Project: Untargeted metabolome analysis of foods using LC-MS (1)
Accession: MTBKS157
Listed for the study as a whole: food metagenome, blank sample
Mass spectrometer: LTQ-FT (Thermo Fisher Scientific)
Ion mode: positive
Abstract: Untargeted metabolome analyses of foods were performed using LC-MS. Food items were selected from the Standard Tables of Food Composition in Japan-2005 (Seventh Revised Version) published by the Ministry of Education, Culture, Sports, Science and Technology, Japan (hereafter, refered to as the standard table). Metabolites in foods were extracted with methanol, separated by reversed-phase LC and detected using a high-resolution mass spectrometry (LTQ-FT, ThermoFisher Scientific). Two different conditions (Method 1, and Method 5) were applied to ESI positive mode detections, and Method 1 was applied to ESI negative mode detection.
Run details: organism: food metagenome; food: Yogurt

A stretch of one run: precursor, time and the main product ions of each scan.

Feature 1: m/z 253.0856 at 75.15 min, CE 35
S, above 30% of base peak: 150.9059 | M, 5-30%: 129.0673; 152.0509; 168.9769; 217.2476; 225.0572; 226.1592; 236.2249; 238.0483; 239.1031

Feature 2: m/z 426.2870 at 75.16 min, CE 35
S, above 30% of base peak: 141.1186; 307.3668; 408.2942; 409.1549 | M, 5-30%: 145.1196; 294.3057; 322.2035; 373.7644; 382.8904; 417.7185

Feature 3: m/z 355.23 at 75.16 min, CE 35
S, above 30% of base peak: 313.7690; 337.3122 | M, 5-30%: 319.0605 | W, below 5%: 243.1408; 255.1749; 261.2943; 309.1280

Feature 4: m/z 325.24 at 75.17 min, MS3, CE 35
S, above 30% of base peak: 307.3282 | M, 5-30%: 109.0809; 122.8072; 150.9117; 165.0293; 171.1403; 185.1335; 225.2917; 247.2734; 279.2369

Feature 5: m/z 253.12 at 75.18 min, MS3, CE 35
S, above 30% of base peak: 151.0266 | M, 5-30%: 129.1726; 169.0031; 178.5543; 225.2813 | W, below 5%: 166.2624

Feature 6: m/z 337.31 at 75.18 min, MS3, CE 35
S, above 30% of base peak: 319.2837 | M, 5-30%: 181.1191; 184.0990; 195.2913; 223.0595; 261.2618; 277.0784; 293.3622; 295.2921; 309.3077

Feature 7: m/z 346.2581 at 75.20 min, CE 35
S, above 30% of base peak: 253.0168; 275.1426; 293.2766; 310.9259; 328.3108; 329.0911 | M, 5-30%: 235.2108; 241.0793; 287.8240; 310.0693

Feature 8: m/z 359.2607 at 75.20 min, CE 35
S, above 30% of base peak: 341.2451 | M, 5-30%: 265.1488 | W, below 5%: 151.0791; 215.2006; 255.1911; 309.1699; 323.3023; 331.3000; 341.9250; 350.8097

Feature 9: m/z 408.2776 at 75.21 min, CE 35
S, above 30% of base peak: 355.1636; 372.7209; 373.3456; 390.3169; 391.1747 | M, 5-30%: 284.2462; 323.3081; 337.1891; 359.1715; 399.3623

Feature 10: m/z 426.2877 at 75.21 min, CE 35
S, above 30% of base peak: 408.3399 | M, 5-30%: 237.2401; 285.2378; 321.3767; 339.0846; 355.1511; 377.2753; 391.4581; 409.3858; 416.6956

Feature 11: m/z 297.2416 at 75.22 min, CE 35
S, above 30% of base peak: 279.2343 | M, 5-30%: 197.1590; 237.1855; 239.0597; 251.1647; 261.1219 | W, below 5%: 138.9889; 183.1465; 209.1551; 243.2372

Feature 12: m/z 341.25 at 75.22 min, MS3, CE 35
S, above 30% of base peak: 251.1852; 323.2452 | M, 5-30%: 130.8210; 134.9690; 159.0602; 225.4596; 233.3285; 235.0855; 247.2964; 271.2148

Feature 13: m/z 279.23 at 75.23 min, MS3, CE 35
S, above 30% of base peak: 261.2747 | M, 5-30%: 95.0625; 98.9232; 133.0536; 177.1342; 183.0869; 195.0705; 221.0934; 237.1977; 243.1594

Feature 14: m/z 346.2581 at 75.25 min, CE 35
S, above 30% of base peak: 177.1761; 235.2099; 241.1751; 275.2672; 293.1583; 310.2148; 311.0236; 327.7256; 328.3859; 329.3150

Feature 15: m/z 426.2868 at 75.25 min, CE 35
S, above 30% of base peak: 408.1814 | M, 5-30%: 226.9346; 287.8324; 307.3622; 344.7878; 354.8319; 357.3293; 380.1023; 385.2694; 409.2786

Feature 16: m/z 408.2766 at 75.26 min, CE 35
S, above 30% of base peak: 323.2952; 372.9778; 390.3619; 391.2075 | M, 5-30%: 211.1107; 320.0019; 355.1115; 362.0711; 362.8200; 406.3981

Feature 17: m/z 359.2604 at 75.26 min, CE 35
S, above 30% of base peak: 341.2568 | M, 5-30%: 210.9910; 251.2196; 265.2745 | W, below 5%: 151.0077; 233.1347; 247.1629; 269.1696; 328.2687; 350.3269

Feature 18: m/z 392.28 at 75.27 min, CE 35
S, above 30% of base peak: 148.9984; 167.1538; 278.8391; 279.9002; 316.2471; 343.2504; 357.1576; 374.2351 | M, 5-30%: 150.0125; 293.3271

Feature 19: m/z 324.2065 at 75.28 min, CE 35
S, above 30% of base peak: 268.1248 | W, below 5%: 211.9976

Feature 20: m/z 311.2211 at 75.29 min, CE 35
S, above 30% of base peak: 293.2432 | M, 5-30%: 253.1119; 265.2262; 275.2407 | W, below 5%: 197.2035; 209.1633; 241.2046; 247.1527

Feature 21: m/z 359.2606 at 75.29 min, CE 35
S, above 30% of base peak: 341.3215 | M, 5-30%: 251.2849; 265.3326 | W, below 5%: 187.1704; 211.1326; 303.1758; 323.1078; 328.0435; 330.8981; 340.1082

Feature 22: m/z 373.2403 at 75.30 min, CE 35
S, above 30% of base peak: 355.2623 | M, 5-30%: 197.1901; 255.2086; 260.3277; 265.0846; 281.2861; 327.3369; 337.2746; 338.2678; 363.8851

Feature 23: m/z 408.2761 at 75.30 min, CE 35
S, above 30% of base peak: 372.7054; 390.3716 | M, 5-30%: 265.0152; 337.3969; 341.1808; 355.1482; 359.1491; 363.1429; 373.3222; 391.2316

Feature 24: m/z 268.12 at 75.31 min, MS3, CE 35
S, above 30% of base peak: 212.0785 | M, 5-30%: 252.2126

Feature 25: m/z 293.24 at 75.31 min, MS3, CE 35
S, above 30% of base peak: 275.1788 | M, 5-30%: 148.9487; 153.1391; 163.2066; 197.0888; 207.0502; 235.1979; 251.3567; 257.3482; 265.1729

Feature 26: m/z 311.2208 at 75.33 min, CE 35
S, above 30% of base peak: 293.1970 | M, 5-30%: 275.2360 | W, below 5%: 138.8882; 169.0421; 210.9757; 225.1375; 233.2687; 247.2767; 253.2374; 264.9008

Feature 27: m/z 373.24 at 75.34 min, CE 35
S, above 30% of base peak: 281.2428; 355.1353 | M, 5-30%: 197.0576; 214.8850; 264.9926; 279.3002; 327.2148; 337.1641; 341.0757; 342.3146

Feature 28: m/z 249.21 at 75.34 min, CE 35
S, above 30% of base peak: 114.8551; 172.9347 | M, 5-30%: 175.1749; 191.2333; 219.2414; 231.0717 | W, below 5%: 117.0654; 135.1408; 154.9154; 205.1355

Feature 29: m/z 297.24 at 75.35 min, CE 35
S, above 30% of base peak: 279.2315 | M, 5-30%: 237.1667; 239.2143; 261.2345; 288.2209 | W, below 5%: 183.1824; 197.1033; 225.2567

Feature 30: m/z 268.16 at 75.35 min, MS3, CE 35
S, above 30% of base peak: 212.0588 | M, 5-30%: 252.1653
